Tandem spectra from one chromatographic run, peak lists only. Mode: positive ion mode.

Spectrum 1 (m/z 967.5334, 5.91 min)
154.974	3
735.407	5
864.155	3
867.478	3
878.572	3
908.557	4
914.524	3
924.247	3
964.503	3
967.535	100

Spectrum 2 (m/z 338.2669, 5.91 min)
68.084	8
145.049	8
189.995	7
193.125	7
307.136	8
322.250	6
336.160	5
338.264	100

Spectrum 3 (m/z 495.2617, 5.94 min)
357.152	12
368.179	11
376.187	19
420.183	11
441.176	12
471.262	11
492.254	36
492.750	100
493.259	17
495.263	96

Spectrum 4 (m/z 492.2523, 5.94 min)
237.219	22
258.103	12
266.135	20
271.118	19
367.183	20
373.289	12
376.188	47
376.690	44
383.112	13
492.253	100

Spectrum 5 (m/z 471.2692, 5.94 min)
130.085	17
134.096	29
157.133	17
159.137	19
215.128	32
239.138	20
346.211	100
360.243	29
371.218	17
471.270	50

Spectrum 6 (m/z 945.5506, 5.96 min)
159.139	13
215.128	15
291.171	39
360.235	8
471.270	36
472.272	13
655.389	9
816.474	100
817.478	44
818.480	12

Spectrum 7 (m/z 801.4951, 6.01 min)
119.083	9
220.937	12
393.332	12
401.274	9
440.846	9
492.044	9
502.247	12
503.755	9
657.326	10
801.494	100

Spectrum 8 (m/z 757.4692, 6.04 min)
159.122	8
311.258	9
339.185	5
346.170	8
513.374	6
588.194	6
604.946	6
680.656	6
712.410	5
757.467	100

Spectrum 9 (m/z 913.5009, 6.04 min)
379.665	8
417.226	8
492.252	11
594.292	9
613.977	9
712.992	11
815.047	10
816.463	11
820.928	9
913.503	100

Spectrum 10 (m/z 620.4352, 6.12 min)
133.087	11
163.114	7
199.091	7
233.190	28
243.123	8
396.956	7
603.407	22
604.417	20
605.426	10
620.435	100

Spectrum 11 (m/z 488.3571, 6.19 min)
147.081	21
233.191	18
277.214	24
359.205	100
360.210	17
365.143	12
471.332	93
472.334	49
474.348	13
488.355	83

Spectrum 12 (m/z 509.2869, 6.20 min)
227.007	8
327.215	7
345.949	7
369.197	7
379.203	7
400.035	7
445.157	7
467.158	7
487.086	8
509.286	100

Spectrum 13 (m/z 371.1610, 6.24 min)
161.135	6
170.148	5
187.107	6
279.160	4
299.104	5
327.197	8
330.203	4
351.307	5
368.276	6
371.163	100

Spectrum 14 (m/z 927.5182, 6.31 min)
160.083	3
226.952	5
243.949	3
356.121	3
387.159	3
721.340	3
923.015	18
923.131	3
924.019	10
927.518	100

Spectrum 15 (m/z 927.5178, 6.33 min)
226.945	1
656.669	1
827.637	1
829.410	1
830.417	1
830.471	2
923.013	5
924.009	3
925.408	1
927.522	100

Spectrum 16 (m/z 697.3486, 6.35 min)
133.109	9
176.029	7
220.934	8
333.182	7
361.259	8
364.208	8
371.164	100
372.166	22
374.160	10
489.316	7

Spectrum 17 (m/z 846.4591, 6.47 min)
241.116	8
249.190	9
371.158	12
560.390	10
581.263	8
691.070	9
729.388	10
807.996	17
844.319	10
846.457	100

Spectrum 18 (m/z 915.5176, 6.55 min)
261.920	19
371.185	17
467.198	17
784.720	17
790.004	30
797.944	21
862.033	17
864.436	18
871.244	16
915.516	100

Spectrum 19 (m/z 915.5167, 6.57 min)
123.118	22
158.962	20
328.977	27
372.163	20
373.146	23
467.189	20
499.240	21
503.014	22
790.000	23
915.514	100

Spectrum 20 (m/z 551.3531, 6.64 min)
204.128	8
226.950	8
243.118	8
278.904	7
303.145	7
509.503	9
528.839	8
528.992	8
549.345	13
551.355	100

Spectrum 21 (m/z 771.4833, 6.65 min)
222.154	7
371.203	8
401.179	9
439.159	8
485.352	8
489.165	9
523.247	8
531.993	8
700.104	9
771.485	100

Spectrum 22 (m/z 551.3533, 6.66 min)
115.959	6
142.061	7
171.065	12
174.004	7
272.250	6
373.939	7
402.163	7
408.269	7
517.241	6
551.354	100

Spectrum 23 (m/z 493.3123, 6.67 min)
199.098	9
220.931	7
383.156	9
384.293	7
401.165	13
419.811	7
424.317	7
428.518	8
490.346	8
493.312	100

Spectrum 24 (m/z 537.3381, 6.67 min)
196.115	11
256.912	10
299.149	11
419.175	9
469.315	10
493.290	13
498.490	12
507.169	9
535.325	14
537.335	100

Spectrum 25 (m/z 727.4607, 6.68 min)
377.159	8
387.836	8
447.166	7
508.196	8
523.279	7
528.299	8
545.106	8
640.897	8
671.258	8
727.457	100

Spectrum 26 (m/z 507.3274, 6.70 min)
155.076	8
187.093	9
371.161	11
381.214	9
382.224	11
397.031	8
466.767	8
469.191	9
505.276	10
507.328	100

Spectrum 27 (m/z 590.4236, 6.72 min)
115.080	24
133.066	23
133.086	22
135.057	24
277.155	26
335.262	22
447.265	22
573.394	31
574.405	43
590.422	100

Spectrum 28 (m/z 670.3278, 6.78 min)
147.118	6
150.090	8
313.267	6
412.148	6
465.366	8
536.889	6
566.164	6
580.774	6
611.336	6
670.330	100

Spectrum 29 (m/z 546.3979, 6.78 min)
133.086	37
186.079	20
212.122	24
291.230	37
403.231	38
514.692	20
529.378	100
543.376	56
544.374	75
546.399	91

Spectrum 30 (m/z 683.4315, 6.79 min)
135.096	1
184.113	2
200.102	3
226.955	2
271.151	2
332.176	1
348.043	2
371.171	2
669.198	1
683.432	100

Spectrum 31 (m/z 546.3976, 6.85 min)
121.066	14
133.086	14
135.085	13
247.207	21
403.229	20
529.372	100
530.374	31
543.369	31
544.383	18
546.397	91

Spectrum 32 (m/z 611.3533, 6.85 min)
233.063	6
251.126	5
259.115	6
285.101	5
292.903	5
328.378	7
455.730	6
601.890	5
608.375	8
611.353	100

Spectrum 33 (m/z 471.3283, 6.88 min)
241.985	6
300.686	7
305.165	6
311.256	9
319.107	7
450.481	8
468.295	11
468.806	11
469.312	7
471.330	100

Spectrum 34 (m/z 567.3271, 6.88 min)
206.950	7
213.117	7
263.122	8
362.929	10
363.210	7
414.847	7
523.304	9
548.504	9
552.333	7
567.330	100

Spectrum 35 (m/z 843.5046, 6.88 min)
299.004	5
335.343	7
360.189	5
406.911	6
457.129	5
609.085	6
721.355	6
744.454	5
841.524	8
843.505	100

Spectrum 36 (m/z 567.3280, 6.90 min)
158.965	10
183.118	6
297.187	7
524.296	9
527.998	9
546.008	6
548.201	6
549.012	7
564.364	7
567.328	100

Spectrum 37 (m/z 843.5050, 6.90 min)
122.089	11
305.176	8
405.231	8
516.332	7
543.180	8
592.266	9
639.668	13
749.039	8
839.595	8
843.509	100

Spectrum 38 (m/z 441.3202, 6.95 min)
121.064	16
133.086	17
165.090	26
209.118	16
227.129	12
247.204	18
291.232	32
315.181	100
316.186	27
441.322	29

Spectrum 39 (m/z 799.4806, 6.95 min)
226.953	6
385.183	6
401.134	6
440.165	6
447.351	6
600.884	6
706.496	7
737.534	6
797.475	6
799.478	100

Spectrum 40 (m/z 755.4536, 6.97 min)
159.080	2
178.143	2
201.131	2
226.950	3
230.215	2
656.403	2
714.486	2
739.471	2
752.494	2
755.452	100

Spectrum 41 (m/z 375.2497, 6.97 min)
125.038	4
188.055	3
195.127	3
285.161	4
331.222	3
343.779	3
368.906	3
372.340	3
373.150	3
375.251	100

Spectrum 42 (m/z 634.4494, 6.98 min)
121.068	39
311.287	46
362.933	44
431.920	40
493.069	42
501.413	52
617.433	50
618.418	46
632.225	59
634.446	100

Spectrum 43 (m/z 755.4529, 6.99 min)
50.929	2
131.082	1
291.158	2
477.213	1
559.418	1
585.234	1
684.374	1
752.529	2
753.504	3
755.453	100

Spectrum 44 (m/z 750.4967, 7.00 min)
147.084	77
230.143	73
231.173	78
345.267	92
393.900	72
412.216	72
479.337	87
669.414	70
748.309	87
750.488	100

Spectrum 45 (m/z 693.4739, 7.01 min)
151.084	9
158.967	8
163.116	8
226.953	12
321.236	8
382.314	8
385.168	13
420.880	8
451.347	8
693.476	100

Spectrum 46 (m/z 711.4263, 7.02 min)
312.919	1
330.014	1
423.162	1
429.140	1
653.932	1
692.321	1
707.484	1
708.481	1
709.431	1
711.427	100

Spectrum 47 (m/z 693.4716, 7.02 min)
159.115	9
181.106	9
221.230	9
263.145	11
288.926	12
334.251	10
340.285	10
649.232	9
689.389	10
693.478	100

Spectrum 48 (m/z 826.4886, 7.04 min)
234.115	11
364.846	9
448.249	9
466.238	15
589.058	13
707.415	9
713.373	10
745.051	9
771.766	10
826.490	100

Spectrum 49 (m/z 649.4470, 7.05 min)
185.135	7
272.151	8
277.234	7
283.131	9
385.173	7
437.206	8
437.335	7
593.225	7
647.405	7
649.447	100

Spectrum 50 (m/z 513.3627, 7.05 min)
149.078	8
216.141	12
259.025	9
311.143	9
316.175	9
317.185	13
491.171	8
510.330	10
511.333	13
513.367	100

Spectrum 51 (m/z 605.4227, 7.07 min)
178.111	7
213.135	9
331.161	7
362.270	7
466.904	7
473.148	7
507.856	8
508.879	7
603.258	7
605.422	100

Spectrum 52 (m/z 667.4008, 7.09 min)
226.949	1
239.244	1
367.100	1
507.400	1
644.293	1
663.456	1
663.772	1
665.446	1
665.777	1
667.402	100

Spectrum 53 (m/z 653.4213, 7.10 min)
158.967	6
324.104	6
398.166	6
415.167	6
582.209	6
612.676	6
650.451	9
651.416	11
651.462	12
653.423	100

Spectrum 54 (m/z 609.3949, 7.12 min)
149.097	3
183.105	4
226.950	4
246.121	4
465.310	4
486.322	4
597.032	4
606.422	14
607.435	5
609.396	100

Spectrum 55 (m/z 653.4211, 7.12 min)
120.089	5
259.125	6
362.929	6
380.278	5
494.387	5
553.316	7
562.332	7
649.450	8
651.357	9
653.423	100

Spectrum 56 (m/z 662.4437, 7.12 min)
270.312	20
380.277	30
385.164	25
429.248	21
557.241	21
598.803	26
660.391	27
660.776	22
660.852	26
662.451	100

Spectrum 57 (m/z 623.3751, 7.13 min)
232.097	3
371.129	5
406.414	4
423.420	6
441.404	4
459.445	11
460.440	4
519.653	3
620.423	5
623.376	100

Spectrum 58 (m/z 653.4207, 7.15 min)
179.183	4
205.096	5
375.199	4
385.180	4
397.148	7
495.295	12
521.137	5
561.331	4
651.371	36
653.423	100

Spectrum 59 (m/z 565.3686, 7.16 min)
154.089	6
252.174	6
288.919	5
391.873	5
404.750	8
518.954	5
546.995	6
562.405	9
563.399	8
565.369	100

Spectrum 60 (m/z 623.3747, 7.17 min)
95.089	1
192.106	1
314.286	1
435.368	1
459.437	1
460.450	1
486.877	1
621.344	1
621.431	1
623.376	100

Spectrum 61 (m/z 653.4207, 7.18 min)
50.078	3
385.176	4
397.146	4
476.347	4
495.292	7
495.352	4
496.295	4
630.629	4
651.370	51
653.422	100

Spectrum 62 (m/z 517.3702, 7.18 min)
175.132	10
198.957	9
235.127	10
297.228	10
359.211	9
421.228	9
453.160	10
496.354	9
515.310	14
517.371	100

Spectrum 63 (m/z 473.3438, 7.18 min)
165.044	12
192.108	10
314.279	8
331.190	10
349.176	9
354.144	9
423.731	10
470.208	10
471.336	16
473.343	100

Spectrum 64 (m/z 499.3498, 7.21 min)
148.074	10
178.068	10
210.123	10
379.159	13
397.178	13
433.190	10
438.205	9
469.334	9
470.342	15
499.352	100

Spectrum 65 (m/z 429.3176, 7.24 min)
142.936	8
219.051	8
226.952	13
251.205	7
329.700	7
331.194	8
333.942	7
385.181	10
426.255	7
429.317	100

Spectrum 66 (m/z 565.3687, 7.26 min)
126.064	3
392.716	2
421.239	3
425.205	3
436.262	3
479.256	4
494.272	3
495.268	3
562.776	3
565.369	100

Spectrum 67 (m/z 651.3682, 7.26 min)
258.750	13
311.268	12
367.299	13
379.944	11
397.142	29
553.306	11
637.340	12
646.325	12
647.550	14
651.372	100

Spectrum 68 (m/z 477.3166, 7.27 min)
215.089	7
322.394	5
337.164	8
363.141	5
366.297	9
367.303	7
402.152	5
474.352	7
475.302	5
477.318	100

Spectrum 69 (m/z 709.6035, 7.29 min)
226.949	8
366.247	4
366.298	100
367.304	21
368.301	5
387.167	4
475.398	5
673.313	4
705.841	4
707.501	8

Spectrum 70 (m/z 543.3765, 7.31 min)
217.201	10
315.171	8
343.163	33
343.207	11
344.162	13
375.190	73
376.186	30
389.669	8
541.357	18
543.374	100

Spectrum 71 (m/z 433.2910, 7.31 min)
143.069	5
158.824	6
270.970	7
348.195	6
366.294	7
390.235	7
395.146	6
396.104	5
431.280	6
433.293	100

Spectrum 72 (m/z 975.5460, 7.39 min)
164.071	7
226.951	13
519.206	14
589.216	10
607.213	16
687.289	9
743.348	12
761.346	13
834.263	8
975.548	100

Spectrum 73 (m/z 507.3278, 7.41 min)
163.020	3
219.053	3
263.245	3
280.152	3
288.924	3
367.261	3
427.254	3
472.741	3
504.818	7
507.329	100

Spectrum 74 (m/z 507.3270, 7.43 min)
177.121	4
236.087	4
379.157	4
415.188	4
435.188	4
447.743	4
467.666	4
472.763	5
505.804	4
507.328	100

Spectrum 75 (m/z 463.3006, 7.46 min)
224.057	4
346.671	5
349.169	6
351.177	5
361.656	4
422.205	5
445.384	6
456.206	5
461.768	7
463.302	100

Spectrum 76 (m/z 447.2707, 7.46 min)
107.101	10
110.096	7
154.059	9
188.974	8
243.971	10
349.167	9
350.811	10
382.322	8
411.739	7
447.271	100

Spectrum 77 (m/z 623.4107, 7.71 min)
259.121	4
297.224	4
341.208	4
470.351	4
553.245	5
577.340	4
596.307	4
609.397	5
620.437	11
623.410	100

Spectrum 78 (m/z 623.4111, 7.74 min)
294.937	9
332.949	9
473.311	9
545.400	9
546.414	9
555.396	9
619.452	9
620.443	10
621.419	11
623.413	100

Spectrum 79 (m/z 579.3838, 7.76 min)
133.086	5
288.924	7
415.419	7
421.240	7
427.842	5
494.261	5
496.478	5
576.420	8
577.425	7
579.387	100

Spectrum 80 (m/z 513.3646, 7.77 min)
133.081	9
178.076	7
226.953	8
227.968	8
342.337	8
481.344	8
483.341	12
483.372	13
485.378	12
513.364	100

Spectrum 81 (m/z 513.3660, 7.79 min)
263.124	4
319.270	4
360.200	4
391.132	4
435.366	6
483.349	11
485.368	6
505.566	4
511.317	4
513.364	100

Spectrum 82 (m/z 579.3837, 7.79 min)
226.962	9
338.090	10
361.838	10
381.746	9
389.178	11
493.294	11
507.309	10
548.326	11
554.280	12
579.385	100

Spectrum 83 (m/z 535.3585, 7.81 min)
232.040	3
276.162	4
457.348	5
458.353	9
462.485	4
502.300	4
526.805	4
532.388	10
533.366	5
535.358	100

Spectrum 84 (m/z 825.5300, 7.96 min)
200.964	9
226.952	8
243.952	5
408.282	6
497.304	8
793.144	5
821.508	5
823.345	6
823.542	11
825.529	100

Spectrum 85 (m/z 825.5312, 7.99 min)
226.951	7
497.308	11
498.336	5
569.239	6
569.293	5
807.497	6
821.485	9
822.478	6
823.525	7
825.534	100

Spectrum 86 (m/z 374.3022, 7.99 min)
209.103	11
222.116	12
247.118	10
251.113	26
260.125	11
262.909	10
273.104	12
322.125	12
335.125	13
374.304	100

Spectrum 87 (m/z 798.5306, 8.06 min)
226.951	6
595.573	2
617.424	3
667.364	4
671.484	3
766.504	9
767.516	6
795.492	3
796.484	3
798.532	100

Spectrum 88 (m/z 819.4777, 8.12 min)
110.111	7
133.988	6
201.074	7
367.333	7
533.261	6
539.250	8
583.766	6
814.922	6
817.472	100
819.476	18

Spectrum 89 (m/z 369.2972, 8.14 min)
133.066	3
158.180	4
235.158	5
237.222	3
305.252	4
326.340	3
349.210	4
358.668	4
367.241	21
369.298	100

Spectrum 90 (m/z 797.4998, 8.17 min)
226.955	4
316.115	4
357.152	7
511.291	8
512.284	4
527.249	7
583.308	27
584.307	10
795.481	13
797.502	100

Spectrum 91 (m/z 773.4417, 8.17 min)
192.183	5
239.123	6
266.185	6
271.206	5
291.181	5
442.244	5
632.845	5
636.470	7
640.649	5
773.441	100

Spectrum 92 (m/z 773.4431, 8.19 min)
167.142	7
226.949	14
227.946	8
271.167	9
318.144	9
325.240	8
431.158	8
432.089	7
461.423	7
773.441	100

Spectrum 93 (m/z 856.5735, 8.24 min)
545.257	2
605.190	2
697.482	2
724.399	2
729.514	4
730.521	3
824.547	11
824.639	2
825.552	6
856.574	100

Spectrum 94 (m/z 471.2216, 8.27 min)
107.084	15
201.080	20
233.227	26
234.230	18
253.101	11
327.183	14
346.275	100
347.274	23
436.228	11
471.224	89

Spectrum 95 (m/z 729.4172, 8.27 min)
184.102	5
217.160	5
262.216	6
292.181	5
310.999	5
430.911	5
527.385	6
619.443	5
645.460	6
729.417	100

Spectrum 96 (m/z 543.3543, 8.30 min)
158.959	3
283.064	3
373.215	3
379.916	3
453.951	4
498.507	3
507.981	3
522.164	3
540.307	3
543.356	100

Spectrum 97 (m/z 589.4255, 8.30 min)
169.103	11
196.969	10
263.271	9
313.176	10
379.397	15
511.321	10
513.996	10
543.347	18
587.065	10
589.426	100

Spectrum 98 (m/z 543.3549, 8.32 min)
329.161	3
376.012	3
379.370	3
398.416	4
414.405	3
433.501	3
526.430	3
540.349	3
541.348	3
543.355	100

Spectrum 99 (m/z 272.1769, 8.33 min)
107.085	16
166.054	9
198.046	10
237.091	15
256.164	100
256.726	9
265.168	75
266.181	16
270.320	18
272.177	38

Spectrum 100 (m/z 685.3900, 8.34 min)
128.967	2
205.150	2
267.154	2
336.667	2
527.394	2
563.191	2
570.866	2
681.445	2
682.472	2
685.391	100

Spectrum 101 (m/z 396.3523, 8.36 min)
136.065	7
226.234	7
318.155	8
349.332	8
377.007	8
377.341	20
383.346	8
389.239	9
394.290	10
396.355	100

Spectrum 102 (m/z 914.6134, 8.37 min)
144.159	4
226.948	4
527.385	3
646.236	4
779.503	3
787.557	3
882.583	5
884.602	4
912.588	4
914.618	100

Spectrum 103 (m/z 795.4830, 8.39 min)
357.152	19
509.279	14
511.287	12
581.290	68
582.294	31
583.305	17
667.361	27
668.367	13
777.465	12
795.488	100

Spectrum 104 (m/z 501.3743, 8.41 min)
257.139	9
346.267	16
378.299	11
390.303	7
395.245	10
442.427	8
456.707	7
464.010	7
498.311	9
501.375	100

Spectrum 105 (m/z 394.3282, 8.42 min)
211.036	6
223.027	6
229.036	5
287.107	6
306.296	6
315.243	6
317.307	7
376.684	6
377.001	8
394.330	100

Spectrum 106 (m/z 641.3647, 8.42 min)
313.292	3
355.888	3
374.836	3
407.132	3
455.861	3
479.342	3
521.219	3
559.414	4
584.439	3
641.367	100

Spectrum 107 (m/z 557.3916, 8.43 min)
431.754	1
444.310	2
445.308	3
493.330	2
495.353	3
497.370	2
525.364	25
526.368	9
527.377	3
557.392	100

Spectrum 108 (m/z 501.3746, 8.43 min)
226.946	12
275.002	6
327.139	7
341.200	7
378.296	13
390.299	24
391.303	9
471.366	7
484.931	7
501.376	100

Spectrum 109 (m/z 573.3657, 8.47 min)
135.112	5
172.114	5
175.087	6
183.147	6
216.917	5
233.190	9
528.510	8
570.402	5
571.820	6
573.367	100

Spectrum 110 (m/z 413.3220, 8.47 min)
150.989	16
156.039	14
201.043	14
202.856	10
205.213	12
217.025	11
272.131	22
307.154	22
317.902	10
413.324	100

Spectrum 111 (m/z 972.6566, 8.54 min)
226.951	6
466.540	4
548.806	4
926.436	3
940.623	7
942.651	4
968.543	4
969.575	9
970.589	6
972.655	100

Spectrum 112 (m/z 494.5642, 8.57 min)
94.928	4
226.949	6
285.258	5
288.927	5
356.911	6
364.763	6
392.160	5
444.229	8
461.287	5
494.564	100

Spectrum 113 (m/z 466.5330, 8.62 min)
291.025	4
325.255	4
330.904	3
376.306	4
399.223	4
402.798	3
408.776	3
441.933	4
464.257	4
466.533	100

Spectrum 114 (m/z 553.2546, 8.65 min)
158.967	4
226.949	6
230.146	4
296.179	5
525.361	36
526.354	5
527.998	6
551.353	11
551.504	7
553.256	100

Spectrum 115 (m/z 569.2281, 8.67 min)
158.962	13
226.956	18
245.225	9
294.936	10
347.891	9
354.095	8
534.558	9
547.469	8
552.421	9
569.231	100

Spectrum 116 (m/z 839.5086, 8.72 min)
226.952	20
357.147	13
392.081	13
497.307	16
736.465	12
793.476	14
807.492	13
837.498	19
837.548	35
839.512	100

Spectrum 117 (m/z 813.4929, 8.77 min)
162.063	10
226.949	17
447.894	14
459.203	11
469.159	13
553.226	18
554.226	13
683.360	18
684.358	13
813.490	100

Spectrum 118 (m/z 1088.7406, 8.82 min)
226.948	9
240.146	7
329.266	8
456.354	9
623.377	8
991.810	9
1042.628	8
1047.086	8
1053.401	9
1088.736	100

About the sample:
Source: Cyanobacteria
Acquired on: maXis
Preparation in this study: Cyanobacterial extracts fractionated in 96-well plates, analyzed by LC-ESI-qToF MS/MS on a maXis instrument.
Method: LC-ESI-qToF MS/MS, maXis
Dataset: Cyanobacteria
MassIVE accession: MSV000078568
